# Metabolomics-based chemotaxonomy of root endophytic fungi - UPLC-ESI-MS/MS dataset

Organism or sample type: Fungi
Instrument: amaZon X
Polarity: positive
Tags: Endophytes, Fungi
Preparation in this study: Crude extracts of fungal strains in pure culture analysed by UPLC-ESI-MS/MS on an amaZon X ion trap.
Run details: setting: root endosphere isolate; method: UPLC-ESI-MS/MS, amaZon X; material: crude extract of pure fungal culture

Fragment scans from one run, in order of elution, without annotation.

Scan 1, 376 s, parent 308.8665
strong (>30%): 235.097 253.110 271.130 289.117 291.162
medium (5-30%): 137.049 147.098 207.069 211.116 273.099

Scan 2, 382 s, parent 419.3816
strong (>30%): 383.213 401.249
medium (5-30%): 281.205 301.176 355.223 365.256 384.228 402.228
weak (<5%): 366.246 400.088

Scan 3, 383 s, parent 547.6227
strong (>30%): 420.011 422.014
medium (5-30%): 232.975 292.960 359.964 362.051 421.029 460.018
weak (<5%): 300.000 461.960

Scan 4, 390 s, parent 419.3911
strong (>30%): 383.204 401.218
medium (5-30%): 337.224 355.246 365.228 384.180 391.082 400.193 402.233
weak (<5%): 307.112

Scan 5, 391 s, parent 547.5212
strong (>30%): 420.027 422.001
medium (5-30%): 232.923 292.969 360.002 362.001 421.012 460.054
weak (<5%): 361.024 461.997

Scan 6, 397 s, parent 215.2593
strong (>30%): 197.089
medium (5-30%): 157.081 169.048 173.115 182.096

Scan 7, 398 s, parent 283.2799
strong (>30%): 227.083 247.215 263.097 265.204
medium (5-30%): 159.010 195.203 239.106 242.118 264.078 266.172

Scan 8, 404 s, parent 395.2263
strong (>30%): 335.167 337.147 349.142 377.150 378.108
medium (5-30%): 243.114 293.106 331.190 333.146 375.143

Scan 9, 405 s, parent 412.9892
strong (>30%): 393.142 395.140
medium (5-30%): 175.114 351.173 353.113 365.230 367.169 375.192 377.169 394.190

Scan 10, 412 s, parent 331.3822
strong (>30%): 312.169 313.122 314.247
medium (5-30%): 150.053 267.085 270.179 284.145 294.030 300.071 303.184

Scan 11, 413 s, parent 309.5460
strong (>30%): 155.122 255.126 273.154 291.129
medium (5-30%): 137.057 147.073 227.106 237.134 274.134 292.102

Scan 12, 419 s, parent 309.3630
strong (>30%): 273.158 291.106
medium (5-30%): 121.123 137.059 155.093 161.052 207.103 237.082 255.147 290.201

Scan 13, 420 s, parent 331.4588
strong (>30%): 312.222 313.183 314.201
medium (5-30%): 239.126 261.091 273.129 291.304 303.169 315.118 316.038

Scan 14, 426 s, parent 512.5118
strong (>30%): 164.086 235.127 263.070 444.174
medium (5-30%): 165.092 236.126 264.094 445.255 494.180
weak (<5%): 250.111

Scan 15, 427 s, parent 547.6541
strong (>30%): 420.016 421.992
medium (5-30%): 232.977 292.950 360.013 361.977 385.214 421.011 459.999
weak (<5%): 384.289

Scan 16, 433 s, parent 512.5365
strong (>30%): 164.096 263.080 441.179
medium (5-30%): 235.135 369.092 442.149 444.124 493.118 494.120 495.223

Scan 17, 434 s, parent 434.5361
strong (>30%): 380.266 398.258
medium (5-30%): 338.263 381.248 399.243 416.259 417.228
weak (<5%): 336.335 362.278

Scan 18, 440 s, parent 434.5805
strong (>30%): 380.267 398.245 417.172
medium (5-30%): 326.279 338.227 381.245 397.255 399.216 415.260 416.246

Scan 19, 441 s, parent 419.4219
strong (>30%): 383.216 401.204
medium (5-30%): 365.244 384.227 402.238

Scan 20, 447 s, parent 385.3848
strong (>30%): 367.184
medium (5-30%): 201.181 215.157 255.171 321.235 337.172 339.238 349.161 350.303 368.216

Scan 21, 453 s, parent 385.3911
strong (>30%): 367.221
medium (5-30%): 215.134 231.096 255.156 321.183 337.237 339.225 349.226 366.204 368.244

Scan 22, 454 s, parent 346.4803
strong (>30%): 328.242
medium (5-30%): 310.205 329.229
weak (<5%): 282.316

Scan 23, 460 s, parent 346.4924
strong (>30%): 328.254
medium (5-30%): 282.264 310.272 327.286 329.257

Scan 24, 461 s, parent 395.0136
strong (>30%): 243.133 255.157 291.164 307.165 331.176 333.165 335.181 349.147 375.150 377.145

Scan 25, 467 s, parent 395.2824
strong (>30%): 243.100 291.138 293.147 331.163 335.170 337.091 349.172 359.164 377.175
medium (5-30%): 289.196

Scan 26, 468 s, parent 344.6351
strong (>30%): 298.259 326.239
medium (5-30%): 241.133 280.224 281.283 299.266 309.325 327.242 328.156
weak (<5%): 245.225

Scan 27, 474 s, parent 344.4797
strong (>30%): 240.215 326.217
medium (5-30%): 241.199 280.257 298.239 327.248

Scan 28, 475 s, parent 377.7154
strong (>30%): 331.175 335.209 359.166
medium (5-30%): 291.131 317.143 332.143 333.178 341.221 349.215 360.163

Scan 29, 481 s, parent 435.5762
strong (>30%): 375.211 391.192 417.149 419.209
medium (5-30%): 373.205 389.150 392.175 416.274 418.153
weak (<5%): 393.201

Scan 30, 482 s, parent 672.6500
strong (>30%): 243.082 347.160 375.188 377.186 393.141 435.134 437.195 653.202 654.142 656.220

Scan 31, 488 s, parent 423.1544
strong (>30%): 355.120
medium (5-30%): 280.230 356.127 367.153 395.191 403.254 404.139 405.209
weak (<5%): 406.273

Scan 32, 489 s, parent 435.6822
strong (>30%): 391.176 417.159
medium (5-30%): 263.129 279.154 372.248 389.231 392.229 399.230 418.161 419.152

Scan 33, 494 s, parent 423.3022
strong (>30%): 295.130 307.088 351.104 355.060 369.083 403.324 404.233 405.333
medium (5-30%): 222.997 370.203

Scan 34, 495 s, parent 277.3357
strong (>30%): 175.098 207.099 217.165 241.164 259.178
medium (5-30%): 121.150 149.079 171.134 221.042 231.172

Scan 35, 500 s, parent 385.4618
strong (>30%): 231.103 349.223 367.220
medium (5-30%): 185.131 213.107 215.178 255.114 339.245 350.222 368.269

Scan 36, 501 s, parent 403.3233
strong (>30%): 367.223 385.240
medium (5-30%): 231.082 241.169 243.220 339.238 349.198 350.231 368.219 386.250

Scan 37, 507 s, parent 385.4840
strong (>30%): 349.257 367.212
medium (5-30%): 215.178 321.227 337.209 338.192 339.230 350.204 366.181 368.198

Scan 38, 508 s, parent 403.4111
strong (>30%): 367.248 385.242
medium (5-30%): 201.133 339.283 349.244 350.215 368.200 384.266 386.242
weak (<5%): 337.232

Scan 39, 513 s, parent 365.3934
strong (>30%): 279.184 347.205
medium (5-30%): 225.152 243.142 251.123 261.117 269.133 319.201 337.189 348.216

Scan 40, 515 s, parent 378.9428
strong (>30%): 331.175 359.125
medium (5-30%): 283.167 317.214 319.145 332.171 333.169 341.159 360.167 361.165

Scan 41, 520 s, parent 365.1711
strong (>30%): 277.135 279.135 345.164 347.182
medium (5-30%): 121.069 157.097 243.127 319.187 335.226 348.207

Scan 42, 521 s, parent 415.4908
strong (>30%): 119.127
medium (5-30%): 120.124 127.039 133.078 259.067 277.038 279.079 295.074 396.326 397.174

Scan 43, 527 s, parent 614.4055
strong (>30%): 213.924 271.052 302.026 317.187 335.173 391.232 566.296 586.271 596.231 597.252

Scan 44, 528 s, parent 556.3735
strong (>30%): 259.168 277.181 280.086 538.196 539.225
medium (5-30%): 231.028 249.077 257.114 275.155 378.119

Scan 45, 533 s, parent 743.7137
strong (>30%): 423.184
medium (5-30%): 220.039 355.141 395.234 424.178 494.138 512.227 513.163 675.247
weak (<5%): 676.276

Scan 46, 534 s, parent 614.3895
strong (>30%): 335.190 417.189 596.209
medium (5-30%): 302.101 333.147 336.190 522.259 566.215 595.154 597.226

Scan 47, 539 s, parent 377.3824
strong (>30%): 331.177 359.147
medium (5-30%): 279.123 299.185 315.260 317.174 319.147 332.169 341.158 360.130

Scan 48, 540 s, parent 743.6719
strong (>30%): 423.156 725.356 726.333
medium (5-30%): 349.129 355.115 395.164 424.181 512.209 675.300 724.214

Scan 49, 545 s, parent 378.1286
strong (>30%): 275.095 361.174
medium (5-30%): 287.198 293.111 305.148 315.204 319.198 333.197 343.141 359.148

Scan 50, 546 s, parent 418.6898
strong (>30%): 184.088 267.090 268.044 269.111 375.183
medium (5-30%): 185.177 197.048 211.070 212.054 376.198

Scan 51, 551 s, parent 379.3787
strong (>30%): 293.117 337.193 361.174 362.164
medium (5-30%): 275.093 305.150 319.191 333.205 338.206 343.084

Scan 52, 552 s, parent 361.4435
strong (>30%): 275.114 343.179
medium (5-30%): 201.128 276.102 277.123 315.136 319.147 333.226 344.127
weak (<5%): 305.151

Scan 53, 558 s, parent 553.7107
strong (>30%): 399.258 517.363 535.411
medium (5-30%): 277.191 439.343 440.304 499.310 500.382 518.333 536.281

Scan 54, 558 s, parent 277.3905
strong (>30%): 207.072 217.164 241.204 259.153
medium (5-30%): 121.067 171.070 175.124 189.100 193.065 221.111

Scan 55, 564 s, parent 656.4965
strong (>30%): 331.211 377.187
medium (5-30%): 259.134 313.181 317.164 332.162 341.130 359.138 378.197 638.219

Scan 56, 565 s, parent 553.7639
strong (>30%): 259.011 293.137 481.175 481.405 507.180 523.158 534.186 535.218 536.211 537.158

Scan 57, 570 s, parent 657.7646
strong (>30%): 379.162 414.115
medium (5-30%): 245.083 275.126 279.156 377.138 415.153 582.175 600.183 601.169

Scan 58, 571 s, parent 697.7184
strong (>30%): 419.186 452.094
medium (5-30%): 268.108 269.105 400.186 417.124 453.127 454.085 510.071 592.140

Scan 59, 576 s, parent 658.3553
strong (>30%): 351.138 361.135 377.177 379.163 414.123 640.194
medium (5-30%): 333.164 380.212 415.135 600.229

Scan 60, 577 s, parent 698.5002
strong (>30%): 419.183 441.101 452.114 453.074 454.116
medium (5-30%): 400.167 417.123 420.238 640.244 680.185

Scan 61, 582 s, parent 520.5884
strong (>30%): 184.031 502.267
medium (5-30%): 185.054 503.250

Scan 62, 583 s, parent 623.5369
strong (>30%): 369.164 423.160 477.220 495.221 551.158 569.188
medium (5-30%): 424.175 478.241 496.163 570.131

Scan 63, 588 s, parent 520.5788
strong (>30%): 184.046 502.297 503.290
weak (<5%): 504.323

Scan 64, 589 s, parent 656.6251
strong (>30%): 331.158 377.146 638.188
medium (5-30%): 301.126 313.147 332.110 359.172 378.154 620.218 639.253

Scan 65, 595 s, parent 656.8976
strong (>30%): 331.172 359.177 377.151
medium (5-30%): 259.120 301.126 313.158 341.143 378.196 414.158 638.234

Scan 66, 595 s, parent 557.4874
strong (>30%): 279.230 403.333 521.425 539.390
medium (5-30%): 243.208 261.180 280.196 503.359 522.431 540.389

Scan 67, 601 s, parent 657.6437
strong (>30%): 379.206 414.110
medium (5-30%): 245.125 275.146 333.243 351.191 361.190 377.146 415.128 600.171

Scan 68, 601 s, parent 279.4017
strong (>30%): 243.192 261.162
medium (5-30%): 135.110 149.133 163.129 167.107 173.138 187.169 209.050 219.177

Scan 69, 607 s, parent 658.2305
strong (>30%): 379.223 414.152 415.129
medium (5-30%): 245.119 280.049 351.151 361.116 413.762 638.212 640.226

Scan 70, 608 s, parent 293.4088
strong (>30%): 109.128 137.087 165.130 275.162
medium (5-30%): 147.095 173.102 177.140 239.176 257.193 276.155

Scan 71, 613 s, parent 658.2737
strong (>30%): 377.167 379.198 414.120 415.159 640.202
medium (5-30%): 351.177 361.189 600.205 639.233 641.231

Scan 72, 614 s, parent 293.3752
strong (>30%): 137.056 165.101 275.169
medium (5-30%): 109.077 163.022 173.088 191.107 239.127 257.147 276.251

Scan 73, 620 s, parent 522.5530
strong (>30%): 184.031 504.284
medium (5-30%): 185.050 505.299 506.228

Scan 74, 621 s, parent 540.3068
strong (>30%): 243.228 261.188 524.255
medium (5-30%): 179.041 224.124 246.077 259.180 262.097 264.067 522.226

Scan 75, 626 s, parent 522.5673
strong (>30%): 184.054 504.309 505.328
weak (<5%): 185.033

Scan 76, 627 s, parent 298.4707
strong (>30%): 279.255 281.224
medium (5-30%): 113.129 184.978 185.117 251.178 261.240 263.303 278.084 280.203

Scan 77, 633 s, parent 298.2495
strong (>30%): 278.184
medium (5-30%): 137.078 138.129 167.139 168.119 242.137 260.167 279.159

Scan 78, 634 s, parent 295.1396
strong (>30%): 277.188
medium (5-30%): 137.088 165.070 167.138 241.152 259.182 278.242
weak (<5%): 177.142 193.144 217.137

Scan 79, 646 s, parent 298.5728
strong (>30%): 270.209 279.298
medium (5-30%): 131.022 138.053 268.208 280.241

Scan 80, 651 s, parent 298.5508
strong (>30%): 183.180 278.184 279.162
medium (5-30%): 167.178 184.178 232.178 243.084 261.153 268.292 280.182

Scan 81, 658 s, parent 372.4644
strong (>30%): 120.112 328.315
medium (5-30%): 121.149 227.108 297.357 310.344 325.310 329.365 353.268
weak (<5%): 102.085

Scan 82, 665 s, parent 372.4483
strong (>30%): 353.256
medium (5-30%): 120.094 325.164 326.266 329.247 335.156 341.085 354.250 355.349
weak (<5%): 296.241

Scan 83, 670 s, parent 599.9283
strong (>30%): 319.216 479.236 508.263 546.469 552.252 564.533 580.263 581.370 582.283
medium (5-30%): 565.463

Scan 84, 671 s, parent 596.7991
strong (>30%): 475.229 504.243 505.230 548.221 578.269
medium (5-30%): 317.164 476.235 547.223 560.516 566.195

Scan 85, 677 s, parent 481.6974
strong (>30%): 463.310 464.323 465.315
medium (5-30%): 189.085 315.153 319.188 325.056 333.159 462.238 466.217

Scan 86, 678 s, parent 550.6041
strong (>30%): 236.062
medium (5-30%): 171.003 237.125 238.084 294.130 335.231 445.249 447.221 448.300 531.321

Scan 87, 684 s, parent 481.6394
strong (>30%): 462.247 463.311 464.390 465.256
medium (5-30%): 156.198 310.154 313.075 353.140 436.040 447.185

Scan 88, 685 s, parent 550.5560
strong (>30%): 236.058 275.002
medium (5-30%): 216.001 335.247 445.276 447.292 515.243 531.325 532.294 533.288

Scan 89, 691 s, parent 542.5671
strong (>30%): 523.310 524.283 525.266 526.172
medium (5-30%): 241.037 247.986 263.178 304.059 509.187 512.338

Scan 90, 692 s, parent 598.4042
strong (>30%): 550.448 562.471 578.446 579.412 580.449 581.399
medium (5-30%): 508.210 551.451 560.470 563.460

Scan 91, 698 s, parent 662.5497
strong (>30%): 336.141 449.212 549.231
medium (5-30%): 218.100 337.140 354.133 450.298 550.237 551.313

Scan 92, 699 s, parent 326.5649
strong (>30%): 186.172 189.085 211.213 253.084 263.084
medium (5-30%): 177.147 196.178 217.116 273.225 298.241

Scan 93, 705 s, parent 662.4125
strong (>30%): 277.196 367.217 385.250 643.360 644.404
medium (5-30%): 293.209 295.217 349.244 368.238 625.402

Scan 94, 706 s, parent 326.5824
strong (>30%): 186.167
medium (5-30%): 184.147 187.182 249.084 263.037 307.102 309.212
weak (<5%): 254.272

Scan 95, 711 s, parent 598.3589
strong (>30%): 477.242 506.276 507.277 550.275
medium (5-30%): 210.057 319.286 478.203 489.218 551.261 580.211

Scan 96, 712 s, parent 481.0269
strong (>30%): 355.188 371.170
medium (5-30%): 353.215 356.175 372.160 461.241 462.285 463.291
weak (<5%): 464.274

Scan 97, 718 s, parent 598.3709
strong (>30%): 477.239 506.244 507.247
medium (5-30%): 319.177 478.252 489.265 550.320 578.308 579.381 580.195

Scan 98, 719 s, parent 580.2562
strong (>30%): 213.975 271.035 302.057
medium (5-30%): 228.019 255.009 303.126 473.255 560.281 562.280 563.342

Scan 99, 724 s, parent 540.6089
strong (>30%): 161.069 261.202
medium (5-30%): 179.013 208.062 243.176 246.014 248.074 262.193 508.129 522.230

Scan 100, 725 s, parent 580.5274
strong (>30%): 302.073 521.312 561.202
medium (5-30%): 245.087 255.062 273.177 471.149 551.390 562.113 562.457

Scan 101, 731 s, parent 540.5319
strong (>30%): 161.037 224.079 239.073 246.076 248.079 261.206 479.308 521.249 522.466 524.230

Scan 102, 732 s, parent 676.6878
strong (>30%): 336.140 350.170 463.191 549.256 563.259 564.258
medium (5-30%): 337.191 449.243 481.227 659.419

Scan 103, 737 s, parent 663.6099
strong (>30%): 367.221 385.210 645.407
medium (5-30%): 279.205 295.175 297.207 349.222 368.221 386.240 646.397

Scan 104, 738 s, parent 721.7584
strong (>30%): 459.304 487.268 693.449 694.463 703.407 704.428
medium (5-30%): 407.163 485.282 637.356 675.451

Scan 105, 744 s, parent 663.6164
strong (>30%): 349.239 367.215 385.202 645.391
medium (5-30%): 277.161 279.158 295.225 368.189 646.303 646.549

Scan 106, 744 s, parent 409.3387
strong (>30%): 211.090 269.128
medium (5-30%): 199.161 212.110 267.128 270.161 285.158 351.266 391.242 392.268

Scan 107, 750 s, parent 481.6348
strong (>30%): 355.152 453.322
medium (5-30%): 356.166
weak (<5%): 463.246

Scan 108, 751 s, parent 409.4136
strong (>30%): 211.114 267.141 269.172 391.272 392.259
medium (5-30%): 199.025 212.177 265.102 270.145 390.267

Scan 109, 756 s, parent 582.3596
strong (>30%): 213.965 227.990 284.075 301.983 303.065 488.225 489.251 522.259 532.202 533.126

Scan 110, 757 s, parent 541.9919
strong (>30%): 179.050 248.063 261.179 263.194
medium (5-30%): 178.069 202.023 220.061 249.064 262.072 524.344

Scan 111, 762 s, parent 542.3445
strong (>30%): 161.027 245.238 248.044 263.210
medium (5-30%): 178.052 208.075 220.007 264.106 492.226 524.232

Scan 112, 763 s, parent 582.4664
strong (>30%): 214.033 302.061
medium (5-30%): 228.066 271.010 284.092 488.212 490.206 534.213 563.206 564.245

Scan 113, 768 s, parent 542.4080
strong (>30%): 161.076 248.042 261.205 262.202 263.167
medium (5-30%): 178.059 243.199 246.098 264.068 522.296

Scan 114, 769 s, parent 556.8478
strong (>30%): 278.083 298.270 299.253 537.420
medium (5-30%): 189.003 246.038 282.267 300.290 538.446 539.396

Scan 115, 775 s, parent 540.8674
strong (>30%): 161.041 208.039 247.987 261.176 263.249 280.042 521.219 522.295 523.275
medium (5-30%): 524.363

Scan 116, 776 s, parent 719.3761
strong (>30%): 333.169
medium (5-30%): 315.169 317.185 334.176 335.165 337.213 407.219 699.455 701.430 702.442

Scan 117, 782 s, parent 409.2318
strong (>30%): 267.125 283.158 284.133 285.165 391.270
medium (5-30%): 229.106 265.161 365.380 389.235 392.233

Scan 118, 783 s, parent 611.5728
strong (>30%): 299.191 314.054 333.124 335.142 592.229
medium (5-30%): 315.102 317.168 332.086 561.239 593.250
